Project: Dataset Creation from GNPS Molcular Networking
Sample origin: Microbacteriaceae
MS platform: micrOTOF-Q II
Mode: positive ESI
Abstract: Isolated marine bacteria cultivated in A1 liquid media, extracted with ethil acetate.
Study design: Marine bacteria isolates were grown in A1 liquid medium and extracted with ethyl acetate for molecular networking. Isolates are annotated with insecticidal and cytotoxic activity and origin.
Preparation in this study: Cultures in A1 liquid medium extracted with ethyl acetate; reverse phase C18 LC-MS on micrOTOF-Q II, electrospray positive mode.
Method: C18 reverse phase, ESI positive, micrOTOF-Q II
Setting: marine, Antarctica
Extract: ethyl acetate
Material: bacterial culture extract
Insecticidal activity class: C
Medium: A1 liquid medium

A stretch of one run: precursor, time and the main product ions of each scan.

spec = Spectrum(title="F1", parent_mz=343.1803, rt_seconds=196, mass=[97.027, 105.068, 106.059, 109.075, 110.083, 150.051, 256.009, 293.134, 299.016, 306.109, 311.068, 324.108, 325.107, 326.123, 327.183, 341.052, 341.123, 343.181], I=[8, 15, 8, 16, 8, 9, 9, 9, 10, 13, 10, 33, 75, 11, 13, 14, 14, 100])

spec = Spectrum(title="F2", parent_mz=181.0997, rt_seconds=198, mass=[91.053, 93.037, 95.065, 97.070, 97.961, 98.059, 104.052, 105.047, 106.025, 106.074, 110.068, 117.088, 120.084, 123.072, 125.076, 136.112, 147.085, 161.107], I=[36, 32, 43, 44, 41, 44, 44, 69, 24, 53, 100, 35, 28, 26, 44, 27, 26, 27])

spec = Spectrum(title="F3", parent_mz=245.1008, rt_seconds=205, mass=[98.057, 125.070, 126.068, 153.092, 181.096], I=[10, 100, 6, 6, 25])

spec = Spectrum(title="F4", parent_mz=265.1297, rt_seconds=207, mass=[92.044, 99.023, 101.053, 107.048, 109.050, 110.065, 112.029, 113.028, 118.045, 122.061, 123.043, 126.033, 135.063, 137.060, 144.047, 146.988, 165.085, 167.084], I=[7, 10, 5, 18, 8, 8, 12, 100, 6, 6, 23, 10, 5, 6, 35, 7, 6, 6])

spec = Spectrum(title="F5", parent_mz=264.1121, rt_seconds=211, mass=[97.028, 98.007, 107.040, 109.053, 112.016, 113.027, 114.026, 116.057, 119.041, 121.051, 122.073, 123.051, 133.061, 134.054, 138.057, 174.053, 181.115, 264.112], I=[9, 11, 37, 11, 12, 80, 11, 10, 11, 20, 24, 15, 9, 24, 8, 10, 11, 100])

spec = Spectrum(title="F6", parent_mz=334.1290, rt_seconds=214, mass=[103.046, 106.070, 107.076, 108.041, 110.062, 113.029, 119.042, 130.059, 267.082, 281.104, 290.158, 302.110, 303.093, 314.156, 316.131, 318.141, 319.117, 332.172], I=[35, 17, 17, 34, 17, 36, 22, 100, 21, 22, 18, 22, 35, 20, 50, 24, 18, 30])

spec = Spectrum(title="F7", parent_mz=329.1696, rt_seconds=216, mass=[98.984, 109.070, 112.080, 113.033, 114.036, 115.075, 125.115, 137.100, 144.042, 270.166, 280.193, 282.276, 309.131, 311.146, 313.155, 319.992, 327.133, 329.167], I=[3, 17, 3, 3, 3, 3, 3, 3, 4, 3, 3, 3, 5, 5, 4, 3, 11, 100])

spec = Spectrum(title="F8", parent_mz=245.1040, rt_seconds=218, mass=[98.055, 125.069, 126.071, 181.099, 182.100], I=[20, 100, 10, 42, 6])

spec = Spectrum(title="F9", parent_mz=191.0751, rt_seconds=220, mass=[91.049, 92.051, 94.036, 103.051, 105.066, 106.049, 107.047, 108.050, 109.030, 110.087, 115.056, 117.067, 118.063, 121.026, 125.022, 131.042, 132.053, 160.049], I=[60, 16, 20, 100, 47, 18, 44, 40, 21, 17, 57, 28, 20, 40, 18, 41, 25, 32])

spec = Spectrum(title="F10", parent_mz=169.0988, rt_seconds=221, mass=[96.072, 97.085, 98.058, 99.064, 107.058, 109.074, 113.123, 120.837, 120.899, 121.037, 123.089, 125.102, 140.046, 169.098], I=[100, 95, 49, 71, 43, 29, 42, 16, 8, 42, 26, 33, 42, 66])

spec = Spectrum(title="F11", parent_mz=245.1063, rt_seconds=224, mass=[98.056, 125.069, 126.070, 181.099], I=[11, 100, 7, 45])

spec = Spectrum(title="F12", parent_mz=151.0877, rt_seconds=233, mass=[102.107, 107.062, 109.050, 133.051, 135.087, 136.178], I=[10, 100, 83, 31, 43, 11])

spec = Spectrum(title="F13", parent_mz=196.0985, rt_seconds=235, mass=[92.036, 94.062, 95.061, 96.046, 98.053, 100.078, 104.046, 107.055, 108.049, 109.067, 111.087, 117.053, 119.052, 124.078, 125.073, 134.051, 136.072, 179.087], I=[31, 68, 38, 38, 24, 100, 26, 20, 67, 47, 53, 28, 37, 22, 22, 43, 34, 20])

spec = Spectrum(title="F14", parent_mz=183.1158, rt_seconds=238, mass=[97.045, 98.001, 99.085, 100.074, 107.013, 108.072, 110.059, 112.072, 114.040, 116.083, 121.081, 122.050, 124.066, 126.052, 129.036, 138.096, 152.016, 155.121], I=[19, 28, 28, 60, 28, 57, 34, 21, 18, 30, 22, 39, 19, 100, 19, 22, 44, 38])

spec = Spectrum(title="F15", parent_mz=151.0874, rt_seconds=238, mass=[93.065, 106.066, 107.050, 121.066, 123.980, 125.040, 144.956], I=[20, 16, 100, 19, 6, 12, 5])

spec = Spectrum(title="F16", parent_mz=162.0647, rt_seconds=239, mass=[93.038, 97.080, 99.006, 104.060, 105.064, 106.063, 115.077, 120.051, 136.044, 144.048], I=[10, 9, 8, 9, 12, 8, 9, 100, 9, 8])

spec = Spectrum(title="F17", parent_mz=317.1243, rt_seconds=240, mass=[89.056, 98.053, 100.073, 103.072, 105.061, 111.039, 117.053, 118.077, 130.069, 140.033, 145.090, 151.088, 160.063, 291.040, 298.134, 300.125, 315.154, 317.120], I=[28, 30, 45, 28, 30, 27, 62, 30, 53, 25, 27, 24, 23, 28, 31, 45, 74, 100])

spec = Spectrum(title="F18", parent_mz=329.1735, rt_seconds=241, mass=[97.072, 100.074, 107.056, 109.073, 110.076, 111.089, 114.052, 119.078, 123.088, 267.156, 283.163, 284.160, 293.131, 311.156, 312.150, 313.113, 327.152, 329.170], I=[2, 2, 1, 18, 1, 1, 1, 1, 4, 1, 3, 1, 1, 12, 2, 1, 4, 100])

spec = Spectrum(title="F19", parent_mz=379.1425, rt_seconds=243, mass=[107.063, 109.043, 110.065, 111.041, 120.056, 122.020, 249.123, 253.054, 274.032, 291.085, 295.077, 317.091, 319.091, 337.106, 344.068, 361.126, 363.146, 377.132], I=[56, 36, 39, 42, 34, 33, 39, 34, 42, 38, 46, 41, 40, 37, 33, 64, 51, 100])

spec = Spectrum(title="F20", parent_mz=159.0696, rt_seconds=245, mass=[92.028, 97.999, 99.012, 100.015, 102.037, 103.049, 104.054, 105.024, 114.091, 115.061, 117.059, 128.047, 130.060], I=[11, 6, 12, 17, 11, 33, 13, 5, 5, 9, 13, 29, 100])

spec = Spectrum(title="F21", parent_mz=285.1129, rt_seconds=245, mass=[93.047, 95.051, 97.025, 99.084, 107.077, 108.088, 110.068, 112.079, 113.044, 114.049, 121.074, 123.076, 124.051, 132.075, 155.068, 162.068, 267.149, 268.097], I=[53, 84, 48, 49, 51, 49, 62, 44, 78, 46, 44, 42, 82, 42, 46, 61, 58, 100])

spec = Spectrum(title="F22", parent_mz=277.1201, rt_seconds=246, mass=[94.035, 97.076, 106.059, 107.047, 108.042, 109.052, 112.084, 120.059, 125.067, 126.044, 130.059, 136.057, 137.064, 148.043, 149.021, 258.094, 261.106, 275.166], I=[21, 20, 18, 100, 44, 38, 19, 18, 21, 19, 55, 25, 18, 30, 54, 23, 18, 17])

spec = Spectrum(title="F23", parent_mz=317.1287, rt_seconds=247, mass=[91.045, 94.058, 103.053, 110.058, 118.067, 130.067, 131.063, 146.052, 158.052, 159.080, 160.075, 271.117, 277.143, 284.118, 300.077, 300.159, 315.137, 317.129], I=[16, 15, 18, 26, 26, 100, 36, 15, 28, 15, 20, 26, 20, 18, 19, 18, 33, 43])

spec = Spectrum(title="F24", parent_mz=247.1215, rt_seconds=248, mass=[94.060, 95.055, 99.087, 100.080, 101.067, 103.056, 108.085, 110.061, 114.022, 119.058, 124.085, 127.080, 128.082, 130.060, 155.116, 158.059, 181.098, 183.115], I=[9, 18, 100, 18, 49, 19, 17, 31, 8, 12, 8, 76, 8, 51, 23, 8, 18, 55])

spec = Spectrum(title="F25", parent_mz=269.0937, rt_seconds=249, mass=[96.042, 97.022, 100.080, 101.055, 103.052, 105.066, 110.058, 111.035, 114.036, 121.064, 123.071, 128.101, 130.061, 148.031, 150.085, 238.779, 267.102, 267.171], I=[64, 49, 70, 65, 94, 58, 62, 47, 64, 100, 69, 72, 84, 57, 68, 51, 63, 88])

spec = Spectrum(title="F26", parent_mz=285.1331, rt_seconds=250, mass=[93.046, 97.048, 101.015, 106.056, 108.045, 110.071, 113.030, 115.056, 127.080, 133.954, 239.125, 267.129, 268.108, 269.145, 270.104, 271.080, 283.158, 285.136], I=[6, 6, 7, 7, 12, 26, 19, 7, 8, 6, 7, 10, 14, 7, 7, 7, 8, 100])

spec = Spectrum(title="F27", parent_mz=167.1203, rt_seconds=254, mass=[95.055, 96.036, 106.057, 107.055, 108.043, 109.047, 121.006, 121.070, 122.005, 124.016, 126.048, 127.059, 138.117, 139.077, 140.041, 149.069], I=[6, 7, 11, 14, 100, 16, 8, 7, 5, 4, 5, 5, 5, 5, 7, 4])

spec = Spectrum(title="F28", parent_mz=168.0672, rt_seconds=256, mass=[91.047, 97.087, 98.045, 107.057, 108.047, 109.042, 122.091, 122.997, 126.056, 138.050, 152.063], I=[12, 7, 4, 16, 100, 31, 10, 5, 11, 6, 10])

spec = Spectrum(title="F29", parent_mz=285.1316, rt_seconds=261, mass=[93.039, 95.055, 103.051, 107.050, 108.059, 110.069, 111.058, 113.023, 120.075, 130.065, 138.059, 257.130, 267.108, 268.107, 269.111, 285.132], I=[5, 3, 10, 3, 2, 47, 4, 2, 9, 3, 2, 2, 5, 9, 3, 100])

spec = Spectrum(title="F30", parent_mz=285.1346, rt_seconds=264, mass=[91.049, 93.040, 95.052, 103.052, 110.070, 111.072, 120.077, 130.064, 257.136, 268.115, 285.134], I=[4, 15, 4, 23, 79, 5, 23, 6, 7, 9, 100])

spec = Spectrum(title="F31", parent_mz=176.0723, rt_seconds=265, mass=[102.049, 103.048, 104.053, 105.053, 106.057, 107.058, 109.089, 117.048, 118.063, 128.058, 130.062, 131.061, 135.087, 145.085, 146.083, 158.055], I=[11, 61, 11, 9, 6, 5, 4, 4, 6, 7, 100, 7, 5, 4, 8, 15])

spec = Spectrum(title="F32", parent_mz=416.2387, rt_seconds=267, mass=[108.073, 120.081, 122.060, 144.049, 154.095, 273.132, 285.144, 286.033, 308.127, 323.062, 336.090, 386.116, 397.139, 398.123, 400.108, 401.188, 414.157, 416.233], I=[4, 3, 3, 4, 4, 4, 3, 4, 3, 4, 3, 4, 4, 5, 4, 3, 10, 100])

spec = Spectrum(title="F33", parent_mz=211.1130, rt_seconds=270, mass=[96.074, 98.052, 107.053, 111.083, 113.066, 114.055, 115.050, 116.044, 121.076, 122.077, 123.084, 124.074, 127.085, 132.082, 140.038, 141.096, 163.087, 164.068], I=[19, 28, 30, 17, 40, 17, 100, 25, 40, 31, 28, 22, 17, 18, 35, 46, 21, 19])

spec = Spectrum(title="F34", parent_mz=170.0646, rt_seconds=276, mass=[94.058, 108.043, 109.046, 112.064, 126.052], I=[4, 100, 22, 4, 18])

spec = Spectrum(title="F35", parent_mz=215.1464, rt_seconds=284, mass=[101.068, 104.050, 106.062, 107.050, 108.059, 110.056, 111.067, 112.064, 113.087, 114.046, 114.087, 122.060, 125.003, 141.089, 142.138, 146.057, 154.119, 155.112], I=[29, 35, 29, 100, 19, 70, 21, 21, 20, 24, 22, 47, 15, 25, 14, 16, 15, 16])

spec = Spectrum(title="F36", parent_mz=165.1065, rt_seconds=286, mass=[91.042, 97.043, 105.047, 105.865, 106.067, 107.054, 107.972, 108.046, 108.995, 109.046, 110.041, 112.053, 122.052, 124.066], I=[9, 24, 43, 10, 100, 41, 7, 25, 30, 32, 27, 35, 53, 6])

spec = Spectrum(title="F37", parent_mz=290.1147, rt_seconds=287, mass=[98.060, 103.062, 111.041, 115.046, 116.982, 118.061, 120.045, 123.041, 126.033, 130.087, 140.030, 148.036, 176.043, 264.081, 270.117, 272.111, 288.272, 290.119], I=[27, 26, 63, 44, 27, 21, 54, 22, 28, 21, 35, 36, 24, 26, 22, 62, 24, 100])

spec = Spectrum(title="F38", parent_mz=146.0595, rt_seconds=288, mass=[90.040, 91.052, 94.991, 103.047, 104.042, 112.027, 112.932, 114.035, 115.038, 129.058], I=[43, 63, 35, 37, 40, 100, 14, 25, 42, 30])

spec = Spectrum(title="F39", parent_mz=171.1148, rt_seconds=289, mass=[97.057, 98.090, 99.094, 100.080, 109.093, 110.064, 110.930, 113.030, 115.051, 119.059, 126.090, 156.014, 167.002, 169.091], I=[21, 100, 17, 17, 22, 23, 13, 24, 19, 20, 22, 11, 21, 25])

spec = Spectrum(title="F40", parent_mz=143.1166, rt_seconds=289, mass=[86.075, 91.048, 102.080, 104.042, 113.030, 114.017, 115.041, 116.060, 118.958], I=[6, 10, 9, 11, 100, 17, 11, 23, 5])

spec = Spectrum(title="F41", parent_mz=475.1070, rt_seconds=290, mass=[121.027, 130.054, 267.130, 268.062, 269.064, 284.122, 290.104, 304.074, 320.110, 329.072, 331.102, 361.071, 408.125, 427.086, 432.137, 456.164, 457.164, 473.210], I=[50, 63, 47, 58, 54, 81, 50, 85, 72, 47, 64, 54, 53, 64, 47, 81, 63, 100])

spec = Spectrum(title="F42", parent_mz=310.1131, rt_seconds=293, mass=[96.064, 107.061, 109.047, 110.058, 121.073, 125.999, 130.062, 136.066, 137.053, 178.075, 265.120, 267.167, 269.047, 278.104, 290.134, 292.150, 303.363, 308.134], I=[32, 29, 43, 55, 38, 25, 48, 100, 27, 45, 23, 44, 31, 28, 25, 56, 24, 65])

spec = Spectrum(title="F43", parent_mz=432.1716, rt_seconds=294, mass=[122.060, 123.075, 285.072, 300.085, 302.112, 303.116, 304.106, 312.091, 320.122, 358.120, 396.072, 402.146, 413.147, 414.155, 415.162, 416.137, 430.171, 432.173], I=[5, 34, 9, 4, 78, 10, 6, 4, 4, 6, 4, 5, 6, 19, 6, 4, 8, 100])

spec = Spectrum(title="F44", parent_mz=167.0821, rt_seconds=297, mass=[93.980, 95.047, 105.053, 106.072, 107.062, 108.040, 109.073, 110.050, 111.086, 122.083, 123.060, 124.077, 125.061, 137.058, 139.090], I=[12, 10, 33, 28, 37, 100, 23, 58, 28, 53, 82, 27, 31, 11, 33])

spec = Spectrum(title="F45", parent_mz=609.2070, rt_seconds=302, mass=[126.056, 268.098, 277.080, 282.074, 295.080, 296.101, 329.123, 332.116, 352.132, 354.102, 363.074, 366.128, 381.164, 412.124, 416.131, 447.097, 594.219, 607.245], I=[24, 17, 19, 16, 19, 100, 19, 19, 20, 37, 16, 17, 17, 17, 18, 18, 17, 17])

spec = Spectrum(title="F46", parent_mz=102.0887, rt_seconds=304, mass=[88.717], I=[100])

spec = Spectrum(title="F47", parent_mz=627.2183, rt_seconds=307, mass=[268.104, 269.098, 282.075, 284.076, 296.098, 297.111, 298.123, 299.082, 300.091, 314.105, 315.111, 317.122, 334.133, 352.164, 354.103, 388.113, 396.142, 423.061], I=[15, 8, 5, 9, 100, 15, 9, 9, 6, 14, 8, 13, 7, 5, 6, 5, 5, 6])

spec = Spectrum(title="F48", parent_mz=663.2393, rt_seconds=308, mass=[139.088, 140.079, 167.083, 268.106, 269.107, 286.102, 296.101, 297.103, 314.108, 315.110, 317.117, 319.126, 323.091, 335.146, 354.100, 396.127, 438.164, 496.146], I=[18, 5, 14, 20, 6, 7, 100, 15, 60, 11, 5, 5, 5, 7, 8, 7, 5, 5])

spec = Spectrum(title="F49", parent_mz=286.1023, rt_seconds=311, mass=[96.035, 100.071, 102.103, 103.057, 106.065, 118.067, 120.052, 123.052, 124.052, 125.064, 126.028, 130.063, 131.064, 158.057, 159.092, 267.092, 270.084, 284.149], I=[5, 5, 5, 7, 11, 5, 6, 5, 4, 5, 6, 100, 8, 14, 4, 19, 5, 6])

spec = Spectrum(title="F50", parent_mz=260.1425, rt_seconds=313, mass=[91.049, 99.060, 103.051, 105.039, 106.058, 107.055, 108.037, 109.069, 110.058, 115.059, 120.102, 122.082, 123.080, 125.070, 128.052, 130.062, 146.057, 173.081], I=[100, 11, 45, 21, 17, 36, 12, 12, 19, 15, 10, 12, 11, 15, 13, 52, 33, 10])

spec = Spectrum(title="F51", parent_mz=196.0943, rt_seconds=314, mass=[94.027, 95.027, 96.034, 99.046, 104.048, 105.045, 107.051, 108.063, 112.036, 121.070, 121.994, 122.060, 123.058, 136.059, 137.046, 138.073, 145.069, 146.059], I=[38, 27, 19, 20, 32, 27, 33, 20, 21, 14, 12, 100, 25, 13, 16, 12, 28, 13])

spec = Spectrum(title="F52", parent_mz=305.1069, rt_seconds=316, mass=[94.066, 104.048, 106.070, 121.057, 122.072, 123.076, 130.070, 260.088, 274.117, 277.113, 278.113, 279.111, 285.116, 286.123, 287.129, 289.124, 303.144, 305.106], I=[2, 2, 2, 2, 6, 11, 2, 3, 2, 42, 10, 3, 2, 4, 3, 3, 4, 100])

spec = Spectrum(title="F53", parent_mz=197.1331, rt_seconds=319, mass=[92.977, 93.047, 94.061, 95.035, 97.071, 102.040, 103.049, 107.067, 108.042, 115.117, 117.056, 119.061, 121.023, 122.062, 123.053, 132.053, 135.088, 164.070], I=[20, 31, 26, 37, 20, 22, 45, 43, 25, 21, 40, 31, 21, 68, 31, 21, 100, 22])

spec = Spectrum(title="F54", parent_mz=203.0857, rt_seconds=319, mass=[102.087, 104.047, 107.056, 109.043, 113.026, 121.027, 126.035, 127.045], I=[100, 8, 7, 7, 7, 23, 8, 20])

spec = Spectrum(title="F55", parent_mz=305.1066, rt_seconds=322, mass=[122.069, 123.075, 124.083, 138.033, 260.081, 277.110, 278.114, 279.104, 288.119, 303.130, 305.105], I=[6, 6, 3, 2, 3, 41, 7, 3, 2, 2, 100])

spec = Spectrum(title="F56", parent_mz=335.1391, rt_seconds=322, mass=[103.050, 105.052, 130.063, 131.071, 158.059, 159.072, 333.138], I=[7, 4, 100, 8, 36, 14, 4])

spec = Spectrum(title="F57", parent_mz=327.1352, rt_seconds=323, mass=[108.063, 109.072, 110.057, 117.054, 123.079, 128.046, 130.071, 132.040, 145.080, 263.148, 281.115, 282.115, 307.162, 308.130, 309.166, 311.143, 312.119, 325.157], I=[47, 36, 41, 85, 100, 35, 99, 34, 69, 47, 33, 61, 47, 44, 64, 63, 46, 39])

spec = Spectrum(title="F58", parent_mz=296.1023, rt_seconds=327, mass=[116.048, 128.046, 129.045, 146.058, 171.058, 268.108, 269.104, 280.106, 294.139, 296.105], I=[5, 25, 6, 5, 4, 100, 25, 6, 5, 23])

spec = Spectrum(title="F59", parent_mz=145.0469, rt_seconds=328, mass=[92.041, 98.005, 103.086, 111.908, 112.022, 113.029, 128.044], I=[28, 19, 30, 8, 81, 100, 26])

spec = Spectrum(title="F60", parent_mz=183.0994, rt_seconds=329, mass=[95.058, 105.056, 107.059, 108.067, 109.084, 111.025, 112.109, 115.084, 119.062, 120.079, 121.068, 122.090, 123.095, 136.091, 139.082, 140.042, 142.031, 165.099], I=[29, 26, 100, 20, 18, 12, 11, 16, 11, 10, 10, 21, 57, 18, 22, 10, 10, 17])

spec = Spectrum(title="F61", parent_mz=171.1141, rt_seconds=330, mass=[89.046, 91.051, 95.050, 96.087, 97.062, 98.010, 98.095, 98.943, 102.030, 103.042, 108.084, 112.024, 114.092, 115.073, 126.086, 128.046, 130.063], I=[6, 80, 52, 30, 10, 25, 74, 4, 20, 21, 14, 55, 100, 36, 51, 16, 29])

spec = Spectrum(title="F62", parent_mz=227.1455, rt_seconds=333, mass=[86.052, 91.053, 96.046, 104.044, 105.034, 107.047, 110.047, 111.037, 114.091, 116.060, 117.066, 121.112, 122.075, 125.073, 135.085, 137.109, 143.076, 153.061], I=[18, 30, 18, 40, 24, 33, 19, 34, 100, 27, 30, 18, 28, 52, 25, 19, 19, 23])

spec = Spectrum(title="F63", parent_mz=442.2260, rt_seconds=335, mass=[98.055, 108.044, 111.043, 121.080, 261.135, 270.149, 280.134, 288.096, 301.134, 352.126, 369.139, 386.239, 397.218, 414.245, 424.204, 426.176, 427.210, 440.171], I=[39, 36, 35, 53, 93, 90, 34, 52, 58, 33, 36, 34, 44, 81, 100, 35, 50, 94])

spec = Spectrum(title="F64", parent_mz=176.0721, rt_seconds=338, mass=[102.043, 103.051, 104.055, 117.054, 128.054, 130.061, 131.069, 132.065, 158.057], I=[20, 64, 14, 5, 4, 100, 11, 4, 6])

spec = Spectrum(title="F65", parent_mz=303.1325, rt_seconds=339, mass=[115.054, 261.122, 285.123, 286.125, 303.134], I=[8, 7, 100, 22, 41])

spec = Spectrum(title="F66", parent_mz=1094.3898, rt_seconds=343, mass=[315.039, 316.040, 330.034, 333.051, 334.056, 356.061, 509.145, 573.156, 574.158, 575.157, 576.159, 577.150, 616.177, 834.264, 835.268, 836.289, 852.271, 853.277], I=[8, 5, 9, 23, 9, 5, 8, 10, 10, 100, 50, 8, 9, 16, 23, 10, 17, 8])

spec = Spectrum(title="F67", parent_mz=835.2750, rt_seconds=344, mass=[274.173, 315.102, 316.073, 333.050, 334.054, 336.049, 338.976, 356.060, 363.063, 415.054, 436.032, 509.133, 575.169, 576.179, 577.132, 579.116, 593.169, 681.303], I=[23, 24, 21, 34, 31, 25, 20, 53, 18, 19, 18, 23, 100, 55, 39, 20, 19, 18])

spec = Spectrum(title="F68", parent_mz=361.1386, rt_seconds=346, mass=[105.049, 107.046, 108.056, 120.042, 123.078, 130.155, 138.054, 261.125, 281.102, 304.022, 311.117, 314.119, 328.153, 333.053, 341.123, 345.093, 359.144, 361.142], I=[6, 4, 3, 3, 4, 7, 3, 5, 5, 3, 3, 3, 3, 13, 3, 4, 16, 100])

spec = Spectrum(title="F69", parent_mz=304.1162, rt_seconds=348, mass=[115.052, 123.077, 130.064, 131.067, 267.101, 285.121, 286.116, 287.124, 288.111, 302.120, 304.117], I=[9, 7, 70, 4, 5, 100, 23, 6, 36, 5, 88])

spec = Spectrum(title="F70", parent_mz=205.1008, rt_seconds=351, mass=[91.049, 102.044, 103.051, 104.054, 105.066, 114.043, 117.058, 120.078, 121.088, 130.062, 131.047, 132.079], I=[27, 5, 100, 11, 6, 15, 6, 91, 4, 4, 7, 9])

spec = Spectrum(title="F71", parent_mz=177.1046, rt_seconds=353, mass=[93.045, 102.045, 103.053, 104.050, 118.050, 120.055, 128.046, 129.050, 130.062, 131.066, 134.046, 158.057], I=[7, 10, 55, 7, 4, 6, 16, 6, 100, 20, 4, 7])

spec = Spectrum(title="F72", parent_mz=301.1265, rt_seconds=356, mass=[98.063, 103.052, 105.043, 106.071, 108.072, 111.057, 115.053, 123.088, 130.063, 131.067, 169.065, 267.108, 281.137, 282.140, 283.108, 284.101, 285.122, 299.118], I=[4, 11, 5, 5, 5, 5, 16, 4, 80, 7, 5, 5, 11, 16, 25, 79, 100, 20])

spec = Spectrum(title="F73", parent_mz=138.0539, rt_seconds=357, mass=[92.057, 94.021, 96.039, 97.044, 108.063, 120.043, 120.131, 125.054], I=[23, 45, 100, 42, 41, 75, 15, 29])

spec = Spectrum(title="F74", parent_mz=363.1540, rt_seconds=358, mass=[98.055, 103.060, 107.045, 120.047, 122.065, 130.066, 264.101, 290.097, 299.112, 301.149, 302.146, 317.147, 343.154, 345.144, 346.143, 347.127, 361.137, 363.153], I=[3, 2, 3, 2, 3, 3, 2, 2, 2, 6, 3, 2, 3, 12, 4, 3, 9, 100])
